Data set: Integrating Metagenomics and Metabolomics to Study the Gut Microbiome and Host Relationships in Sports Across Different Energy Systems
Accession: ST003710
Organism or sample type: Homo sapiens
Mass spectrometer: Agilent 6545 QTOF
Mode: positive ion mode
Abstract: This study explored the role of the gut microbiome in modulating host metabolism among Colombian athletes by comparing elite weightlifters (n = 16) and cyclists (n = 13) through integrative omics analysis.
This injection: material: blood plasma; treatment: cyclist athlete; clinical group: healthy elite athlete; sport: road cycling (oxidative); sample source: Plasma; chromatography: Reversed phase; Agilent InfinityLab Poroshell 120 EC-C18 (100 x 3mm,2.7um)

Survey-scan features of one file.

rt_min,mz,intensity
14.31,597.509,2.4e3
14.31,123.117,1.7e3
14.31,826.563,1.7e3
14.31,568.478,1.6e3
14.31,475.378,1.6e3
14.31,872.539,1.5e3
14.31,589.445,1.2e3
14.33,313.275,3.0e3
14.33,443.334,2.8e3
14.33,515.371,2.0e3
14.33,431.352,2.0e3
14.33,726.557,1.5e3
14.34,526.432,4.7e3
14.34,579.499,3.0e3
14.34,744.553,2.4e3
14.34,87.937,2.0e3
14.34,719.578,1.7e3
14.34,575.466,1.6e3
14.34,836.660,1.3e3
14.36,450.319,3.9e3
14.36,428.337,3.4e3
14.36,865.491,1.8e3
14.36,102.955,1.7e3
14.36,865.529,1.5e3
14.36,636.466,1.3e3
14.36,611.366,1.3e3
14.36,948.471,1.2e3
14.38,482.406,4.6e3
14.38,438.380,4.2e3
14.38,920.454,3.3e3
14.38,562.423,2.9e3
14.38,569.431,2.8e3
14.38,788.558,2.2e3
14.38,475.340,2.0e3
14.38,887.515,1.6e3
14.38,774.652,1.4e3
14.38,923.495,1.4e3
14.38,598.511,1.2e3
14.39,547.521,4.9e3
14.39,745.557,2.1e3
14.39,811.032,1.7e3
14.39,74.938,1.6e3
14.39,813.542,1.6e3
14.39,572.454,1.6e3
14.39,580.503,1.5e3
14.39,824.610,1.4e3
14.39,815.574,1.2e3
14.41,337.202,3.3e3
14.41,147.081,2.7e3
14.41,587.514,2.5e3
14.41,725.545,2.2e3
14.41,98.972,1.9e3
14.41,195.123,1.8e3
14.41,461.325,1.8e3
14.42,889.528,2.6e3
14.42,84.946,2.3e3
14.42,832.631,1.7e3
14.42,151.096,1.5e3
14.42,812.548,1.4e3
14.42,776.556,1.3e3
14.42,853.555,1.2e3
14.44,420.215,6.3e3
14.44,489.356,5.3e3
14.44,467.374,5.3e3
14.44,449.363,4.7e3
14.44,121.029,3.3e3
14.44,617.476,2.8e3
14.44,621.500,1.8e3
14.44,924.485,1.5e3
14.44,298.367,1.5e3
14.44,789.558,1.4e3
14.44,71.086,1.4e3
14.44,794.511,1.3e3
14.46,296.129,3.4e3
14.46,533.457,1.9e3
14.46,922.463,1.8e3
14.46,93.956,1.7e3
14.46,774.632,1.7e3
14.46,513.356,1.6e3
14.46,858.595,1.3e3
14.47,355.070,5.2e3
14.47,798.599,2.5e3
14.47,548.524,2.1e3
14.47,102.091,1.7e3
14.47,866.498,1.7e3
14.47,475.342,1.3e3
14.47,161.133,1.2e3
14.49,479.333,2.1e3
14.49,587.427,1.9e3
14.49,531.367,1.8e3
14.49,321.315,1.4e3
14.49,690.562,1.2e3
14.51,716.518,5.8e3
14.51,884.498,4.1e3
14.51,756.675,2.3e3
14.51,716.570,1.7e3
14.51,222.113,1.7e3
14.51,813.733,1.4e3
14.51,702.559,1.4e3
14.51,742.537,1.3e3
